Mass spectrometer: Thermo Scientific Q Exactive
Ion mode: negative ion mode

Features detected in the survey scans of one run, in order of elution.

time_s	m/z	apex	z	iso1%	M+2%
848	174.017	3.6e4	-	-	-
849	511.146	2.9e5	-	-	-
849	334.838	2.9e5	-	-	-
849	451.126	2.6e5	-	-	-
849	192.957	2.6e5	-	-	-
849	256.947	2.5e5	-	-	-
849	296.882	2.4e5	-	-	-
849	394.859	2.2e5	-	-	-
849	490.856	2.2e5	-	-	-
849	452.901	1.9e5	-	-	-
849	352.146	1.6e5	-	-	-
849	314.980	1.6e5	-	-	-
849	198.897	1.4e5	-	-	-
849	412.167	1.2e5	-	-	-
849	290.934	1.2e5	-	-	-
849	458.191	1.1e5	-	-	-
849	609.124	1.1e5	-	-	-
849	432.815	1.0e5	-	-	-
849	448.846	9.4e4	-	-	-
849	407.089	8.7e4	-	-	-
849	588.833	8.0e4	-	-	-
849	171.957	7.9e4	-	-	-
849	172.001	7.9e4	-	-	-
849	492.854	7.8e4	-	-	-
849	416.144	7.3e4	-	-	-
849	452.919	6.9e4	-	-	-
849	336.836	6.7e4	-	-	-
849	388.911	6.5e4	-	-	-
849	203.991	6.3e4	-	-	-
849	335.138	6.2e4	-	-	-
849	434.794	6.1e4	-	-	-
849	139.975	5.6e4	-	-	-
849	454.899	5.5e4	-	-	-
849	590.813	5.0e4	-	-	-
849	298.880	4.8e4	-	-	-
849	590.832	4.8e4	-	-	-
849	450.122	4.4e4	-	-	-
849	317.999	4.1e4	-	-	-
849	510.143	4.0e4	-	-	-
849	337.945	3.7e4	-	-	-
849	508.886	3.6e4	-	-	-
851	174.934	1.6e5	-	-	-
851	374.949	1.1e5	-	-	-
851	472.207	7.8e4	-	-	-
851	116.978	6.3e4	-	-	-
851	549.102	5.3e4	-	-	-
852	196.926	4.6e4	-	-	-
854	116.959	1.4e5	-	-	-
854	95.986	5.3e4	-	-	-
854	158.058	4.6e4	-	-	-
854	252.039	3.6e4	-	-	-
855	280.043	8.3e4	-	-	-
855	216.994	6.6e4	-	-	-
856	132.900	6.0e4	-	-	-
856	145.098	4.3e4	-	-	-
858	136.891	3.5e5	-	-	-
858	137.892	3.7e4	-	-	-
859	135.895	1.2e5	-	-	-
859	121.014	4.1e4	-	-	-
859	154.123	4.0e4	-	-	-
861	156.928	4.0e5	1	5	-
861	117.955	3.9e4	-	-	-
862	93.046	1.4e5	-	-	-
862	255.013	6.9e4	-	-	-
864	76.970	2.1e5	-	-	-
864	120.012	8.1e4	-	-	-
865	156.928	3.3e5	-	-	-
865	162.939	1.6e5	-	-	-
865	96.969	1.1e5	-	-	-
865	110.072	7.8e4	-	-	-
865	106.041	5.2e4	-	-	-
865	155.059	4.4e4	-	-	-
865	161.944	4.4e4	-	-	-
866	270.003	1.4e5	-	-	-
866	271.998	4.7e4	-	-	-
866	318.864	4.2e4	-	-	-
866	154.124	3.8e4	-	-	-
868	189.013	1.4e5	-	-	-
868	195.905	1.4e5	-	-	-
868	278.929	1.2e5	-	-	-
868	95.980	1.1e5	-	-	-
868	220.887	9.9e4	-	-	-
868	236.918	8.4e4	-	-	-
868	248.072	4.6e4	-	-	-
868	173.957	3.7e4	-	-	-
869	96.977	8.0e4	-	-	-
869	239.039	7.3e4	-	-	-
869	204.913	6.5e4	-	-	-
869	188.905	6.4e4	-	-	-
871	196.983	1.9e5	-	-	-
871	220.944	1.6e5	-	-	-
871	365.051	8.0e4	-	-	-
871	286.916	7.6e4	-	-	-
871	256.995	6.8e4	-	-	-
871	336.971	4.1e4	-	-	-
872	96.976	3.5e5	-	-	-
872	159.939	2.4e5	-	-	-
872	118.927	1.9e5	-	-	-
872	270.942	1.8e5	-	-	-
872	100.985	1.4e5	-	-	-
